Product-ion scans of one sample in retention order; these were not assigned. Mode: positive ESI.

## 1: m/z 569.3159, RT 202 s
masses = [446.901, 569.313]
heights = [5, 100]

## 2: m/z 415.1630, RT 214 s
masses = [153.021, 171.038, 189.044, 190.043, 209.049, 210.056, 227.059, 228.060, 245.069, 246.073, 247.080, 263.046, 263.080, 264.080, 281.089, 282.088, 343.084, 371.029, 413.237, 415.164]
heights = [6, 3, 5, 3, 13, 3, 73, 6, 100, 8, 3, 3, 68, 8, 6, 3, 3, 3, 3, 9]

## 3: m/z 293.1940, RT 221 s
masses = [107.049, 123.080, 145.065, 173.060, 178.077, 179.090, 183.079, 197.096, 207.083, 210.068, 221.095, 222.097, 223.076, 225.092, 230.106, 231.082, 249.090, 250.096, 253.087, 267.102, 268.105, 277.084]
heights = [9, 5, 8, 14, 8, 7, 9, 10, 17, 16, 62, 6, 6, 69, 6, 5, 77, 6, 12, 100, 7, 24]

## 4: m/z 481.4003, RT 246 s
masses = [123.119, 140.142, 149.059, 295.168, 342.263, 481.401]
heights = [12, 26, 6, 5, 10, 100]

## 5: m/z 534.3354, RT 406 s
masses = [89.062, 137.056, 173.097, 531.332, 534.337]
heights = [7, 5, 5, 6, 100]

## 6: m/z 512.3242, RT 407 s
masses = [89.061, 123.041, 177.116, 181.086, 193.089, 237.113, 255.238, 295.154, 312.287, 512.326]
heights = [8, 8, 5, 5, 6, 9, 5, 5, 12, 100]

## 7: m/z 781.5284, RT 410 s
masses = [137.058, 237.112, 371.161, 781.530]
heights = [3, 4, 6, 100]

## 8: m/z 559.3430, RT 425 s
masses = [85.105, 123.044, 133.085, 139.076, 177.114, 179.074, 179.104, 197.078, 217.159, 237.111, 295.153, 385.172, 556.362, 556.839, 557.299, 559.341]
heights = [35, 37, 50, 35, 33, 43, 34, 48, 33, 79, 45, 41, 82, 33, 44, 100]

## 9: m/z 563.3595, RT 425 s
masses = [211.098, 223.106, 385.180, 561.399, 563.362]
heights = [5, 4, 6, 100, 37]

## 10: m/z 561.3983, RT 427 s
masses = [181.084, 195.097, 235.133, 385.178, 559.335, 559.689, 561.398]
heights = [5, 4, 4, 6, 6, 4, 100]

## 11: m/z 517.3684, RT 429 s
masses = [123.043, 311.150, 385.185, 517.372]
heights = [6, 5, 8, 100]

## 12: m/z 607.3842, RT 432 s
masses = [89.059, 137.056, 197.078, 205.122, 251.125, 265.108, 296.297, 325.170, 605.332, 605.424, 607.385]
heights = [5, 8, 9, 5, 6, 5, 7, 5, 9, 48, 100]

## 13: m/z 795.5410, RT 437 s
masses = [291.126, 699.257, 795.543]
heights = [5, 5, 100]

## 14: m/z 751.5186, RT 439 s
masses = [279.120, 751.517]
heights = [7, 100]

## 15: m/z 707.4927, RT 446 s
masses = [123.039, 237.114, 704.558, 707.493]
heights = [5, 6, 4, 100]

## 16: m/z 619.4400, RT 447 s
masses = [125.992, 269.933, 289.939, 331.955, 333.949, 351.962, 353.958, 373.965, 393.970, 413.975, 415.974, 416.959, 455.993, 457.984, 475.992, 477.001, 477.989, 496.009, 540.007, 541.012, 558.018, 619.439]
heights = [4, 5, 8, 11, 5, 10, 5, 6, 15, 13, 12, 5, 15, 6, 19, 4, 30, 4, 88, 9, 26, 100]

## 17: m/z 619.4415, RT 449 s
masses = [212.918, 247.935, 289.942, 290.929, 291.937, 296.303, 331.948, 351.959, 352.949, 353.956, 393.975, 413.977, 415.973, 455.988, 457.982, 475.992, 477.990, 478.993, 540.007, 540.999, 558.017, 619.441]
heights = [4, 6, 11, 6, 5, 6, 16, 9, 5, 7, 25, 11, 13, 16, 7, 17, 53, 5, 100, 10, 35, 88]

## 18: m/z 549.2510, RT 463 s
masses = [323.144, 375.171, 376.176, 407.219, 421.244, 431.228, 433.213, 447.211, 448.183, 475.219, 478.235, 479.235, 491.245, 493.264, 509.285, 521.255, 522.259, 523.271, 524.272, 531.249, 533.250, 549.251]
heights = [5, 9, 4, 5, 8, 5, 5, 4, 4, 6, 26, 5, 6, 5, 5, 42, 14, 11, 4, 4, 7, 100]

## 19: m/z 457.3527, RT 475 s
masses = [123.044, 137.056, 193.122, 197.079, 209.082, 211.096, 237.109, 251.125, 255.124, 267.121, 457.349]
heights = [9, 9, 6, 6, 8, 5, 5, 6, 6, 7, 100]

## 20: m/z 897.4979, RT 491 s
masses = [223.101, 753.413, 754.434, 897.499]
heights = [4, 6, 5, 100]

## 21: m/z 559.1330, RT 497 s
masses = [123.042, 123.080, 139.114, 179.067, 181.081, 197.112, 223.093, 227.041, 237.112, 239.088, 251.125, 253.106, 281.144, 295.150, 309.156, 311.151, 325.155, 557.291, 557.319, 559.131]
heights = [10, 4, 4, 6, 7, 5, 6, 4, 4, 4, 4, 4, 4, 8, 4, 7, 4, 4, 6, 100]

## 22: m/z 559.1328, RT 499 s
masses = [123.041, 123.081, 195.097, 196.102, 197.078, 237.110, 295.118, 309.128, 357.066, 556.541, 557.248, 557.431, 559.129]
heights = [11, 8, 5, 5, 9, 16, 5, 6, 7, 6, 6, 7, 100]

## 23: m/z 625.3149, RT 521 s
masses = [115.086, 296.296, 331.960, 393.975, 413.969, 415.980, 455.989, 475.997, 477.997, 540.007, 541.012, 558.019, 622.029, 622.629, 623.033]
heights = [2, 2, 2, 4, 2, 2, 3, 3, 5, 13, 2, 6, 100, 3, 28]

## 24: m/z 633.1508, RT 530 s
masses = [123.044, 137.059, 179.066, 181.081, 195.099, 197.077, 209.083, 221.111, 235.133, 237.114, 251.129, 279.121, 289.143, 295.148, 311.147, 313.278, 327.137, 357.064, 360.046, 631.449, 631.494, 633.150]
heights = [5, 7, 6, 7, 4, 12, 5, 5, 7, 4, 7, 5, 4, 7, 4, 5, 4, 5, 4, 4, 5, 100]

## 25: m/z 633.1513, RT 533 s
masses = [123.042, 137.099, 181.085, 195.104, 209.081, 211.098, 237.108, 267.122, 268.997, 293.136, 295.152, 299.063, 307.153, 311.144, 322.314, 325.162, 327.142, 355.069, 356.072, 357.069, 363.020, 633.151]
heights = [7, 3, 5, 3, 4, 4, 3, 4, 3, 5, 2, 3, 3, 3, 3, 3, 2, 3, 2, 3, 2, 100]

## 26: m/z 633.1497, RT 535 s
masses = [123.040, 153.017, 163.073, 165.093, 179.072, 181.082, 209.080, 223.128, 237.112, 251.129, 285.012, 293.142, 295.115, 295.153, 323.150, 327.139, 329.163, 335.193, 341.156, 363.187, 409.221, 633.152]
heights = [10, 5, 11, 6, 8, 9, 16, 6, 5, 6, 8, 6, 5, 12, 9, 5, 7, 6, 6, 6, 6, 100]

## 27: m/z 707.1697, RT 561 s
masses = [123.041, 137.059, 181.081, 184.075, 193.082, 225.045, 237.109, 295.157, 299.065, 311.146, 341.154, 355.064, 357.068, 361.022, 365.193, 372.096, 579.540, 704.555, 705.382, 705.474, 705.562, 707.167]
heights = [3, 3, 2, 3, 3, 3, 3, 2, 2, 3, 3, 3, 6, 2, 3, 2, 2, 2, 3, 3, 2, 100]

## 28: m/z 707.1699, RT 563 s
masses = [123.042, 181.083, 184.074, 184.892, 195.097, 197.079, 209.080, 221.117, 237.113, 329.154, 351.178, 355.069, 357.067, 361.031, 367.179, 369.187, 373.097, 431.094, 578.552, 704.539, 705.376, 707.168]
heights = [3, 1, 2, 2, 2, 2, 3, 2, 3, 2, 4, 4, 5, 2, 2, 2, 2, 2, 3, 3, 2, 100]

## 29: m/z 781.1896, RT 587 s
masses = [123.041, 137.057, 181.087, 195.095, 197.077, 209.080, 223.096, 237.109, 251.129, 255.121, 295.117, 311.139, 327.135, 335.183, 339.148, 351.169, 355.071, 356.065, 357.065, 361.027, 381.186, 781.188]
heights = [6, 5, 5, 5, 8, 7, 7, 6, 3, 5, 3, 3, 3, 4, 4, 3, 3, 4, 3, 3, 4, 100]

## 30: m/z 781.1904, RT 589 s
masses = [123.042, 137.056, 181.086, 197.076, 209.080, 223.093, 237.110, 283.117, 295.148, 297.082, 299.070, 300.060, 311.148, 323.143, 325.166, 351.174, 355.070, 356.069, 357.071, 358.069, 397.181, 781.187]
heights = [5, 2, 3, 2, 3, 3, 5, 3, 3, 2, 3, 3, 3, 2, 5, 3, 6, 4, 4, 4, 2, 100]

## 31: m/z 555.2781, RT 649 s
masses = [123.042, 137.060, 179.068, 181.085, 193.084, 195.100, 197.079, 205.083, 211.095, 221.113, 223.096, 235.128, 237.110, 251.124, 255.119, 267.121, 295.154, 325.160, 425.217, 552.638, 553.297, 555.278]
heights = [56, 20, 38, 40, 33, 27, 29, 18, 23, 19, 21, 23, 100, 35, 18, 19, 36, 18, 20, 25, 35, 20]

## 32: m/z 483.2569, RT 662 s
masses = [123.042, 137.058, 177.091, 179.069, 181.085, 193.083, 195.098, 197.078, 209.079, 221.116, 223.094, 235.131, 237.110, 238.113, 251.091, 251.125, 255.119, 295.153, 309.132, 351.179, 481.253, 483.259]
heights = [60, 30, 23, 34, 30, 37, 34, 24, 35, 20, 25, 33, 100, 19, 15, 20, 15, 40, 15, 26, 23, 32]

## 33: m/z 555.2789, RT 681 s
masses = [90.977, 123.043, 137.057, 138.064, 179.070, 181.083, 193.083, 195.099, 209.078, 216.921, 226.952, 237.112, 251.127, 253.140, 293.140, 295.153, 309.167, 311.146, 351.177, 552.637, 553.262, 553.296]
heights = [40, 79, 50, 27, 31, 44, 62, 86, 41, 28, 52, 100, 55, 33, 35, 79, 30, 44, 45, 38, 31, 51]

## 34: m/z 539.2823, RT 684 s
masses = [123.041, 181.084, 193.085, 195.098, 209.078, 223.094, 235.132, 237.111, 251.126, 253.140, 277.141, 281.296, 282.280, 283.282, 293.138, 295.151, 299.307, 309.169, 311.144, 351.178, 537.264, 539.285]
heights = [29, 17, 15, 22, 12, 14, 13, 34, 13, 11, 9, 15, 100, 9, 10, 24, 30, 9, 9, 13, 18, 14]

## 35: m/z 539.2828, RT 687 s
masses = [123.042, 177.090, 179.102, 181.085, 193.085, 195.100, 197.080, 223.093, 237.109, 251.127, 267.122, 281.297, 282.280, 283.283, 293.135, 295.155, 299.308, 309.168, 353.194, 537.259, 537.310, 539.286]
heights = [36, 10, 11, 16, 23, 22, 17, 12, 36, 16, 10, 16, 100, 17, 20, 28, 17, 10, 10, 15, 18, 19]

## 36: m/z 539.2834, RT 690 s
masses = [123.042, 137.058, 181.084, 195.101, 197.078, 209.078, 221.116, 223.094, 235.131, 237.111, 251.125, 267.122, 281.297, 282.280, 283.282, 295.151, 299.308, 351.178, 353.194, 537.259, 537.338, 539.280]
heights = [46, 23, 21, 25, 21, 19, 19, 15, 15, 56, 24, 21, 33, 100, 21, 32, 20, 19, 18, 29, 15, 24]

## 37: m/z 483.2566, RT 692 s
masses = [123.042, 137.058, 179.069, 181.083, 195.100, 197.079, 209.080, 223.096, 237.110, 251.127, 253.103, 279.157, 293.133, 295.152, 296.159, 309.171, 311.149, 351.177, 353.192, 481.239, 481.274, 483.262]
heights = [73, 27, 19, 42, 58, 31, 34, 39, 100, 19, 19, 18, 26, 38, 20, 20, 18, 24, 21, 25, 32, 31]

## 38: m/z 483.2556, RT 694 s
masses = [90.978, 123.042, 138.065, 177.088, 179.067, 181.083, 193.083, 195.098, 209.078, 221.115, 223.096, 235.130, 237.109, 238.115, 251.126, 253.107, 293.135, 295.151, 351.180, 481.241, 481.287, 483.254]
heights = [16, 40, 18, 17, 26, 38, 31, 40, 25, 15, 33, 23, 100, 19, 17, 20, 16, 53, 16, 26, 21, 44]

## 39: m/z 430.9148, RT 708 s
masses = [90.977, 121.062, 123.044, 137.059, 147.004, 158.964, 175.038, 179.070, 181.079, 197.078, 209.077, 223.095, 226.951, 237.107, 263.092, 271.117, 295.113, 297.125, 375.214, 428.310, 429.233, 429.319]
heights = [54, 7, 12, 10, 10, 100, 7, 7, 9, 19, 23, 8, 24, 12, 8, 7, 13, 7, 7, 7, 14, 14]

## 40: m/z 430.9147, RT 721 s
masses = [90.975, 123.042, 123.079, 156.989, 158.965, 179.068, 181.082, 193.082, 197.077, 207.100, 209.076, 211.095, 223.096, 226.952, 227.034, 235.092, 267.120, 273.146, 283.116, 415.281, 428.310, 429.305]
heights = [50, 32, 11, 10, 100, 8, 12, 8, 13, 8, 8, 11, 11, 39, 7, 8, 8, 7, 9, 7, 10, 11]

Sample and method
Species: Ceratotherium simum simum
Acquired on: maXis
Preparation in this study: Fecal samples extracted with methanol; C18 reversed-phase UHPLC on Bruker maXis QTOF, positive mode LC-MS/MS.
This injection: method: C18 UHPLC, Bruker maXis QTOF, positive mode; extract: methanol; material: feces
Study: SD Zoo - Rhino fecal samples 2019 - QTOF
